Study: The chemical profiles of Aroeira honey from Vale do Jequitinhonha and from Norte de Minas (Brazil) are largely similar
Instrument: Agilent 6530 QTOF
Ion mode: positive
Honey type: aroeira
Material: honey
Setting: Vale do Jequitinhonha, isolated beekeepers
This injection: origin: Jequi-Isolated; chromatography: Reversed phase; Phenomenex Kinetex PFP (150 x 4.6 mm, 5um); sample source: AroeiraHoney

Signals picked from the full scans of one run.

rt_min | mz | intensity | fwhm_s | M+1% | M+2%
6.45 | 320.116 | 9.4e2 | 9 | - | -
6.46 | 233.137 | 1.2e3 | 16 | - | -
6.46 | 333.102 | 9.4e2 | 4 | - | -
6.47 | 365.104 | 1.9e3 | 4 | - | -
6.47 | 245.077 | 1.0e3 | 9 | - | -
6.48 | 149.060 | 1.7e3 | 6 | - | -
6.48 | 234.146 | 1.4e3 | 11 | - | -
6.49 | 121.029 | 2.1e3 | 7 | - | -
6.49 | 136.075 | 1.4e3 | 5 | - | -
6.49 | 297.240 | 1.4e3 | 22 | - | -
6.49 | 129.102 | 1.1e3 | 35 | - | -
6.50 | 178.123 | 1.9e3 | 21 | - | -
6.50 | 414.267 | 1.2e3 | 4 | - | -
6.51 | 652.245 | 2.6e3 | 7 | 38 | -
6.51 | 373.110 | 1.2e3 | 6 | - | -
6.52 | 127.039 | 2.3e3 | 13 | - | -
6.53 | 331.149 | 1.9e3 | 5 | - | -
6.53 | 140.957 | 1.6e3 | 7 | - | -
6.54 | 162.131 | 1.7e3 | 18 | - | -
6.54 | 234.149 | 1.2e3 | 7 | - | -
6.55 | 274.108 | 2.1e3 | 9 | - | -
6.55 | 412.091 | 1.9e3 | 9 | 25 | -
6.55 | 731.174 | 1.0e3 | 5 | - | -
6.55 | 699.231 | 2.4e3 | 10 | - | -
6.55 | 244.097 | 1.8e3 | 13 | - | -
6.55 | 220.097 | 1.3e3 | 8 | - | -
6.55 | 386.087 | 1.3e3 | 11 | - | -
6.55 | 420.034 | 1.2e3 | 12 | - | -
6.55 | 546.150 | 1.0e3 | 6 | - | -
6.55 | 710.194 | 1.0e3 | 7 | - | -
6.56 | 144.081 | 2.3e3 | 15 | - | -
6.56 | 311.070 | 9.4e2 | 10 | - | -
6.56 | 480.034 | 9.2e2 | 16 | - | -
6.57 | 464.063 | 2.6e3 | 14 | 30 | -
6.57 | 402.064 | 2.1e3 | 8 | - | -
6.57 | 133.084 | 1.9e3 | 11 | - | -
6.57 | 388.079 | 1.2e3 | 3 | - | -
6.58 | 280.118 | 2.2e3 | 6 | - | -
6.58 | 709.190 | 1.9e3 | 11 | - | -
6.58 | 694.222 | 1.6e3 | 10 | 35 | -
6.58 | 141.959 | 1.5e3 | 4 | - | -
6.58 | 715.199 | 1.4e3 | 12 | - | -
6.58 | 190.086 | 1.2e3 | 16 | - | -
6.58 | 174.091 | 1.2e3 | 9 | - | -
6.59 | 276.055 | 2.3e3 | 11 | - | -
6.59 | 109.030 | 1.4e3 | 6 | - | -
6.59 | 262.110 | 9.6e2 | 3 | - | -
6.59 | 126.949 | 9.5e2 | 7 | - | -
6.60 | 143.058 | 1.6e3 | 17 | - | -
6.60 | 298.129 | 1.5e3 | 7 | - | -
6.60 | 228.102 | 1.4e3 | 3 | - | -
6.60 | 145.051 | 1.2e3 | 7 | - | -
6.61 | 501.159 | 3.1e3 | 4 | - | -
6.61 | 163.122 | 1.7e3 | 4 | - | -
6.61 | 546.141 | 1.0e3 | 9 | - | -
6.61 | 470.166 | 9.3e2 | 4 | - | -
6.61 | 528.143 | 2.4e3 | 8 | - | -
6.61 | 418.035 | 1.8e3 | 14 | - | -
6.61 | 391.283 | 1.6e3 | 6 | - | -
6.61 | 387.162 | 1.3e3 | 6 | - | -
6.61 | 260.081 | 1.3e3 | 10 | - | -
6.61 | 292.026 | 1.2e3 | 11 | - | -
6.61 | 700.234 | 1.0e3 | 12 | - | -
6.62 | 529.150 | 1.6e3 | 5 | - | -
6.62 | 150.092 | 1.5e3 | 10 | - | -
6.62 | 321.096 | 1.4e3 | 6 | - | -
6.62 | 855.269 | 1.2e3 | 6 | - | -
6.62 | 381.051 | 1.2e3 | 6 | - | -
6.62 | 491.275 | 1.1e3 | 4 | - | -
6.62 | 204.102 | 1.1e3 | 8 | - | -
6.62 | 405.170 | 1.1e3 | 9 | - | -
6.63 | 332.111 | 3.7e3 | 12 | 33 | -
6.63 | 188.067 | 3.5e3 | 2 | - | -
6.63 | 148.076 | 3.3e3 | 5 | - | -
6.63 | 302.011 | 3.3e3 | 5 | - | -
6.63 | 353.133 | 1.9e3 | 6 | - | -
6.63 | 515.185 | 1.7e3 | 4 | 46 | -
6.63 | 373.106 | 1.5e3 | 8 | - | -
6.63 | 236.110 | 1.5e3 | 5 | - | -
6.63 | 250.039 | 1.4e3 | 4 | - | -
6.63 | 117.057 | 1.4e3 | 8 | - | -
6.63 | 499.168 | 1.3e3 | 5 | - | -
6.63 | 101.039 | 1.2e3 | 6 | - | -
6.63 | 279.159 | 1.2e3 | 8 | - | -
6.63 | 517.169 | 1.2e3 | 4 | - | -
6.63 | 106.046 | 1.1e3 | 6 | - | -
6.63 | 331.102 | 1.1e3 | 5 | - | -
6.63 | 243.123 | 9.8e2 | 3 | - | -
6.63 | 108.080 | 9.7e2 | 4 | - | -
6.64 | 520.204 | 2.5e3 | 4 | - | -
6.64 | 518.214 | 1.5e3 | 3 | - | -
6.64 | 701.216 | 1.4e3 | 4 | - | -
6.64 | 467.090 | 1.3e3 | 3 | - | -
6.64 | 230.081 | 1.2e3 | 4 | - | -
6.64 | 314.101 | 1.2e3 | 7 | - | -
6.64 | 544.111 | 1.1e3 | 5 | - | -
6.64 | 731.167 | 1.1e3 | 13 | - | -
6.64 | 539.161 | 1.1e3 | 4 | - | -
6.64 | 421.063 | 1.0e3 | 4 | - | -
6.64 | 547.142 | 9.2e2 | 5 | - | -
6.65 | 255.982 | 2.3e3 | 5 | - | -
6.65 | 385.089 | 1.7e3 | 3 | - | -
6.65 | 264.057 | 1.6e3 | 12 | - | -
6.65 | 553.146 | 1.4e3 | 6 | - | -
6.65 | 375.122 | 9.2e2 | 6 | - | -
6.66 | 188.069 | 3.2e3 | 2 | - | -
6.66 | 391.095 | 1.9e3 | 5 | - | -
6.66 | 392.095 | 1.4e3 | 5 | - | -
6.66 | 299.116 | 1.2e3 | 2 | - | -
6.66 | 167.032 | 1.1e3 | 12 | - | -
6.66 | 608.258 | 9.8e2 | 4 | - | -
6.66 | 339.106 | 2.2e3 | 6 | - | -
6.66 | 382.059 | 1.8e3 | 11 | - | -
6.66 | 368.096 | 1.3e3 | 15 | - | -
6.66 | 109.056 | 1.2e3 | 5 | - | -
6.66 | 286.032 | 9.3e2 | 5 | - | -
6.67 | 454.171 | 1.2e3 | 10 | - | -
6.67 | 250.107 | 9.6e2 | 5 | - | -
6.67 | 256.097 | 9.5e2 | 3 | - | -
6.68 | 244.945 | 1.6e3 | 4 | - | -
6.69 | 321.140 | 2.6e3 | 3 | - | -
6.69 | 299.112 | 1.6e3 | 4 | - | -
6.69 | 406.111 | 1.6e3 | 3 | - | -
6.70 | 365.106 | 2.1e3 | 12 | - | -
6.70 | 274.113 | 1.2e3 | 7 | - | -
6.70 | 138.962 | 1.0e3 | 4 | - | -
6.71 | 166.959 | 1.4e3 | 11 | - | -
6.71 | 150.089 | 1.1e3 | 5 | - | -
6.71 | 152.979 | 9.8e2 | 5 | - | -
6.72 | 353.302 | 1.0e3 | 17 | - | -
6.72 | 156.077 | 1.0e3 | 7 | - | -
6.72 | 108.081 | 9.6e2 | 3 | - | -
6.72 | 529.202 | 9.2e2 | 6 | - | -
6.73 | 194.117 | 1.6e3 | 9 | - | -
6.73 | 193.927 | 1.1e3 | 11 | - | -
6.74 | 242.100 | 3.1e3 | 5 | - | -
6.74 | 220.118 | 2.5e3 | 4 | - | -
6.74 | 146.059 | 1.3e3 | 7 | - | -
6.74 | 184.098 | 1.3e3 | 4 | - | -
6.74 | 338.341 | 9.7e2 | 4 | - | -
6.74 | 303.146 | 9.5e2 | 5 | - | -
6.75 | 297.240 | 1.3e3 | 6 | - | -
6.75 | 126.947 | 9.2e2 | 7 | - | -
6.76 | 162.130 | 1.4e3 | 13 | - | -
6.76 | 124.962 | 1.0e3 | 6 | - | -
6.77 | 207.032 | 1.1e3 | 27 | - | -
6.77 | 441.801 | 1.0e3 | 9 | - | -
6.77 | 102.942 | 9.9e2 | 4 | - | -
6.77 | 336.107 | 9.4e2 | 5 | - | -
6.77 | 393.202 | 2.7e3 | 4 | - | -
6.77 | 393.297 | 1.2e3 | 15 | - | -
6.77 | 349.176 | 9.9e2 | 6 | - | -
6.79 | 179.088 | 1.2e3 | 4 | - | -
6.80 | 391.284 | 1.6e3 | 5 | - | -
6.80 | 243.943 | 1.1e3 | 3 | - | -
6.80 | 468.188 | 9.3e2 | 14 | - | -
6.81 | 152.071 | 9.3e2 | 3 | - | -
6.82 | 409.159 | 1.3e3 | 4 | - | -
6.82 | 243.940 | 9.9e2 | 4 | - | -
6.84 | 230.129 | 2.8e3 | 5 | - | -
6.84 | 156.077 | 2.0e3 | 4 | - | -
6.84 | 126.967 | 1.1e3 | 4 | - | -
6.85 | 274.118 | 2.7e3 | 4 | - | -
6.85 | 342.107 | 1.8e3 | 4 | - | -
6.85 | 398.213 | 1.0e3 | 3 | - | -
6.85 | 309.119 | 9.9e2 | 4 | - | -
6.86 | 256.109 | 1.8e3 | 5 | - | -
6.86 | 137.964 | 1.1e3 | 26 | - | -
6.86 | 414.271 | 9.6e2 | 12 | - | -
6.87 | 134.061 | 1.4e3 | 5 | - | -
6.88 | 173.108 | 2.9e3 | 3 | 18 | -
6.88 | 501.160 | 1.5e3 | 4 | - | -
6.88 | 297.240 | 1.5e3 | 17 | - | -
6.88 | 233.138 | 1.3e3 | 11 | - | -
6.88 | 234.112 | 1.5e3 | 3 | - | -
6.88 | 124.038 | 1.4e3 | 3 | - | -
6.88 | 231.084 | 1.0e3 | 14 | - | -
6.88 | 123.117 | 9.8e2 | 10 | - | -
6.88 | 255.272 | 9.6e2 | 7 | - | -
6.89 | 132.044 | 3.5e3 | 7 | - | -
6.89 | 148.076 | 1.1e3 | 4 | - | -
6.89 | 162.128 | 1.1e3 | 4 | - | -
6.89 | 160.110 | 1.1e3 | 9 | - | -
6.89 | 157.078 | 1.0e3 | 8 | - | -
6.90 | 221.092 | 2.2e3 | 12 | - | -
6.90 | 161.060 | 1.3e3 | 15 | - | -
6.90 | 164.107 | 1.3e3 | 3 | - | -
6.90 | 205.097 | 1.2e3 | 4 | - | -
6.90 | 309.124 | 1.1e3 | 15 | - | -
6.90 | 123.114 | 1.1e3 | 8 | - | -
6.90 | 398.184 | 1.0e3 | 4 | - | -
6.91 | 298.128 | 2.8e3 | 7 | - | -
6.91 | 248.129 | 2.4e3 | 5 | - | -
6.91 | 140.956 | 1.4e3 | 17 | - | -
6.91 | 120.045 | 9.7e2 | 6 | - | -
6.92 | 136.076 | 3.0e3 | 4 | - | -
6.92 | 194.118 | 2.3e3 | 7 | - | -
6.92 | 118.065 | 1.3e3 | 6 | - | -
6.92 | 188.070 | 1.2e3 | 4 | - | -
6.93 | 174.055 | 1.1e3 | 3 | - | -
6.93 | 192.065 | 1.1e3 | 3 | - | -
6.93 | 177.102 | 1.0e3 | 5 | - | -
6.93 | 144.100 | 9.8e2 | 13 | - | -
6.93 | 339.156 | 1.4e3 | 10 | - | -
6.93 | 391.284 | 1.2e3 | 20 | - | -
6.93 | 113.000 | 1.1e3 | 5 | - | -
6.94 | 158.060 | 3.4e3 | 11 | 16 | -
6.94 | 441.805 | 9.9e2 | 12 | - | -
6.95 | 265.025 | 1.2e3 | 19 | - | -
6.95 | 165.055 | 1.0e3 | 9 | - | -
6.95 | 127.074 | 1.0e3 | 4 | - | -
6.96 | 349.176 | 1.8e3 | 4 | - | -
6.96 | 315.158 | 1.6e3 | 20 | - | -
6.96 | 543.185 | 1.5e3 | 5 | - | -
6.98 | 134.942 | 1.0e3 | 18 | - | -
6.99 | 112.955 | 1.9e3 | 15 | - | -
6.99 | 250.107 | 1.2e3 | 3 | - | -
6.99 | 162.131 | 1.2e3 | 7 | - | -
6.99 | 176.070 | 9.2e2 | 26 | - | -
6.99 | 146.060 | 3.1e3 | 5 | - | -
7.00 | 152.981 | 1.7e3 | 12 | - | -
7.00 | 104.050 | 9.3e2 | 6 | - | -
7.01 | 126.968 | 1.0e3 | 9 | - | -
7.01 | 218.115 | 9.5e2 | 7 | - | -
7.02 | 126.965 | 1.1e3 | 6 | - | -
7.02 | 236.129 | 1.0e3 | 5 | - | -
7.02 | 102.944 | 9.2e2 | 9 | - | -
7.03 | 121.029 | 2.3e3 | 28 | - | -
7.03 | 337.138 | 1.1e3 | 9 | - | -
7.04 | 308.148 | 1.3e3 | 4 | - | -
7.04 | 204.101 | 1.1e3 | 6 | - | -
7.04 | 227.128 | 1.0e3 | 3 | - | -
7.04 | 414.270 | 9.6e2 | 11 | - | -
7.04 | 161.063 | 1.3e3 | 10 | - | -
7.05 | 185.111 | 1.4e3 | 10 | - | -
7.05 | 204.105 | 1.1e3 | 3 | - | -
7.05 | 313.125 | 9.7e2 | 7 | - | -
7.06 | 393.300 | 1.4e3 | 14 | - | -
7.06 | 206.116 | 1.2e3 | 7 | - | -
7.06 | 258.123 | 1.1e3 | 3 | - | -
7.07 | 233.137 | 1.0e3 | 15 | - | -
7.07 | 135.042 | 9.2e2 | 4 | - | -
7.08 | 122.968 | 1.8e3 | 30 | - | -
7.08 | 224.092 | 1.1e3 | 10 | - | -
7.09 | 428.191 | 1.8e3 | 18 | 28 | -
7.09 | 279.159 | 1.6e3 | 20 | - | -
7.09 | 286.158 | 1.3e3 | 7 | - | -
7.09 | 400.150 | 1.3e3 | 2 | - | -
7.09 | 179.088 | 1.8e3 | 6 | - | -
7.09 | 129.104 | 1.1e3 | 14 | - | -
7.09 | 133.084 | 1.1e3 | 7 | - | -
7.10 | 140.955 | 1.6e3 | 12 | - | -
7.11 | 398.181 | 2.9e3 | 4 | 22 | -
7.11 | 329.144 | 1.7e3 | 7 | - | -
7.12 | 319.167 | 1.5e3 | 5 | - | -
7.12 | 144.980 | 1.2e3 | 17 | - | -
7.12 | 243.939 | 1.2e3 | 6 | - | -
7.13 | 234.149 | 1.6e3 | 52 | - | -
7.13 | 194.116 | 1.4e3 | 6 | - | -
7.13 | 151.086 | 9.8e2 | 5 | - | -
7.14 | 128.951 | 2.4e3 | 24 | - | -
7.14 | 193.930 | 1.4e3 | 6 | - | -
7.15 | 501.158 | 1.0e3 | 5 | - | -
7.15 | 106.105 | 9.8e2 | 3 | - | -
7.15 | 107.049 | 2.0e3 | 7 | - | -
7.15 | 309.096 | 1.4e3 | 5 | - | -
7.15 | 309.122 | 1.0e3 | 17 | - | -
7.15 | 120.045 | 1.0e3 | 9 | - | -
7.16 | 276.123 | 3.4e3 | 4 | - | -
7.16 | 306.131 | 2.9e3 | 14 | - | -
7.16 | 512.373 | 2.2e3 | 6 | 49 | -
7.17 | 145.076 | 1.6e3 | 5 | - | -
7.18 | 108.080 | 1.2e3 | 14 | - | -
7.18 | 144.102 | 1.2e3 | 19 | - | -
7.18 | 400.248 | 1.1e3 | 6 | 37 | -
7.19 | 339.104 | 1.4e3 | 12 | - | -
7.20 | 164.108 | 1.6e3 | 13 | - | -
7.21 | 299.115 | 1.1e3 | 4 | - | -
7.21 | 303.148 | 1.1e3 | 9 | - | -
7.22 | 138.964 | 1.6e3 | 52 | - | -
7.23 | 134.097 | 2.9e3 | 19 | - | -
7.23 | 391.185 | 1.4e3 | 3 | - | -
7.24 | 248.128 | 3.7e3 | 18 | - | -
7.24 | 127.039 | 1.6e3 | 13 | - | -
7.24 | 179.069 | 1.3e3 | 4 | - | -
7.25 | 173.107 | 2.7e3 | 5 | - | -
7.25 | 123.117 | 1.9e3 | 20 | - | -
7.25 | 146.060 | 1.1e3 | 5 | - | -
7.26 | 289.095 | 1.4e3 | 6 | - | -
7.26 | 126.967 | 1.3e3 | 12 | - | -
7.26 | 414.274 | 1.2e3 | 4 | - | -
7.27 | 192.102 | 2.1e3 | 8 | - | -
7.27 | 338.162 | 9.8e2 | 5 | - | -
7.28 | 149.061 | 1.9e3 | 8 | - | -
7.28 | 311.139 | 9.9e2 | 4 | - | -
7.28 | 269.149 | 9.8e2 | 8 | - | -
7.29 | 194.118 | 2.8e3 | 6 | - | -
7.29 | 190.086 | 2.2e3 | 31 | - | -
7.30 | 241.941 | 1.8e3 | 4 | - | -
7.30 | 144.081 | 1.3e3 | 5 | - | -
7.31 | 225.123 | 1.4e3 | 4 | - | -
7.31 | 238.110 | 1.1e3 | 6 | - | -
7.31 | 223.064 | 1.1e3 | 10 | - | -
7.31 | 351.079 | 9.8e2 | 13 | - | -
7.32 | 265.023 | 1.3e3 | 29 | - | -
7.32 | 132.045 | 1.2e3 | 4 | - | -
7.32 | 319.165 | 1.1e3 | 6 | - | -
7.33 | 191.119 | 2.0e3 | 5 | - | -
7.34 | 167.051 | 3.7e3 | 4 | - | -
7.34 | 101.039 | 3.4e3 | 4 | - | -
7.34 | 123.060 | 2.2e3 | 4 | - | -
7.34 | 142.086 | 1.8e3 | 4 | - | -
7.34 | 208.135 | 1.5e3 | 5 | - | -
7.34 | 317.113 | 1.0e3 | 5 | - | -
7.34 | 160.112 | 9.9e2 | 16 | - | -
7.34 | 139.109 | 9.9e2 | 5 | - | -
7.35 | 117.058 | 2.4e3 | 6 | - | -
7.35 | 111.061 | 2.1e3 | 3 | - | -
7.35 | 154.974 | 1.3e3 | 11 | - | -
7.35 | 137.063 | 1.2e3 | 4 | - | -
7.35 | 333.176 | 1.0e3 | 4 | - | -
7.35 | 228.040 | 9.7e2 | 3 | - | -
7.36 | 109.045 | 2.8e3 | 4 | - | -
7.36 | 105.034 | 1.3e3 | 5 | - | -
7.36 | 365.106 | 1.3e3 | 7 | - | -
7.37 | 128.143 | 3.1e3 | 25 | - | -
7.37 | 134.893 | 1.5e3 | 18 | - | -
7.37 | 297.241 | 1.4e3 | 21 | - | -
7.37 | 129.101 | 1.3e3 | 5 | - | -
7.38 | 247.109 | 1.9e3 | 3 | - | -
7.38 | 509.177 | 1.4e3 | 4 | 44 | -
7.39 | 351.083 | 1.1e3 | 5 | - | -
7.40 | 185.111 | 1.8e3 | 22 | - | -
7.40 | 306.128 | 1.1e3 | 4 | - | -
7.41 | 150.113 | 1.9e3 | 41 | - | -
7.42 | 334.139 | 1.8e3 | 5 | - | -
7.42 | 135.050 | 1.6e3 | 6 | - | -
7.42 | 145.076 | 1.9e3 | 3 | - | -
7.42 | 245.076 | 1.2e3 | 5 | - | -
7.43 | 428.182 | 3.4e3 | 3 | 37 | -
7.44 | 141.002 | 1.8e3 | 18 | - | -
7.44 | 127.039 | 1.6e3 | 4 | - | -
7.44 | 311.136 | 1.3e3 | 7 | - | -
7.44 | 308.148 | 9.8e2 | 5 | - | -
7.45 | 154.972 | 1.0e3 | 4 | - | -
7.46 | 245.080 | 1.0e3 | 7 | - | -
7.47 | 217.104 | 2.5e3 | 20 | - | -
7.47 | 154.051 | 2.4e3 | 5 | - | -
7.47 | 149.060 | 2.4e3 | 14 | - | -
7.47 | 319.165 | 1.9e3 | 4 | - | -
7.47 | 227.126 | 1.0e3 | 3 | - | -
7.47 | 309.121 | 1.0e3 | 7 | - | -
7.47 | 217.106 | 3.0e3 | 6 | - | -
7.47 | 110.070 | 1.5e3 | 12 | - | -
7.48 | 382.148 | 1.7e3 | 37 | - | -
7.48 | 222.112 | 1.0e3 | 11 | - | -
7.48 | 124.040 | 1.0e3 | 19 | - | -
7.49 | 179.069 | 1.5e3 | 4 | - | -
7.50 | 121.029 | 2.4e3 | 13 | - | -
7.50 | 258.170 | 2.0e3 | 14 | - | -
7.51 | 273.182 | 1.1e3 | 8 | - | -
7.52 | 279.157 | 1.4e3 | 4 | - | -
7.52 | 264.124 | 1.1e3 | 6 | - | -
7.52 | 130.087 | 1.1e3 | 11 | - | -
7.53 | 322.129 | 2.0e3 | 5 | - | -
7.53 | 137.963 | 1.1e3 | 6 | - | -
7.53 | 146.061 | 1.9e3 | 6 | - | -
7.53 | 353.303 | 1.1e3 | 11 | - | -
7.54 | 233.136 | 1.5e3 | 7 | - | -
7.54 | 152.981 | 1.5e3 | 23 | - | -
7.54 | 189.076 | 1.4e3 | 4 | - | -
7.54 | 360.105 | 1.3e3 | 7 | - | -
7.54 | 289.119 | 1.1e3 | 3 | - | -
7.54 | 170.993 | 9.3e2 | 5 | - | -
7.55 | 122.054 | 1.0e3 | 12 | - | -
7.56 | 322.201 | 3.1e3 | 5 | - | -
7.56 | 313.128 | 2.9e3 | 6 | - | -
7.56 | 137.060 | 2.1e3 | 6 | - | -
7.56 | 234.147 | 1.4e3 | 13 | - | -
7.56 | 174.129 | 1.0e3 | 7 | - | -
7.57 | 373.183 | 2.7e3 | 3 | - | -
7.57 | 165.054 | 1.7e3 | 5 | - | -
7.57 | 161.061 | 1.5e3 | 5 | - | -
7.57 | 166.959 | 1.4e3 | 15 | - | -
7.57 | 170.995 | 1.1e3 | 16 | - | -
7.58 | 309.098 | 3.2e3 | 4 | - | -
7.58 | 367.100 | 3.1e3 | 4 | - | -
7.58 | 310.094 | 1.8e3 | 16 | - | -
7.58 | 281.102 | 1.5e3 | 3 | - | -
7.58 | 167.033 | 1.0e3 | 17 | - | -
7.58 | 591.122 | 9.8e2 | 4 | - | -
7.58 | 317.111 | 9.4e2 | 16 | - | -
7.58 | 502.191 | 1.8e3 | 8 | - | -
7.58 | 311.139 | 1.2e3 | 13 | - | -
7.58 | 303.146 | 1.2e3 | 23 | - | -
7.58 | 185.110 | 1.1e3 | 13 | - | -
7.58 | 261.045 | 9.8e2 | 4 | - | -
7.58 | 201.123 | 9.6e2 | 26 | - | -
7.60 | 120.906 | 9.9e2 | 8 | - | -
7.61 | 140.956 | 1.5e3 | 30 | - | -
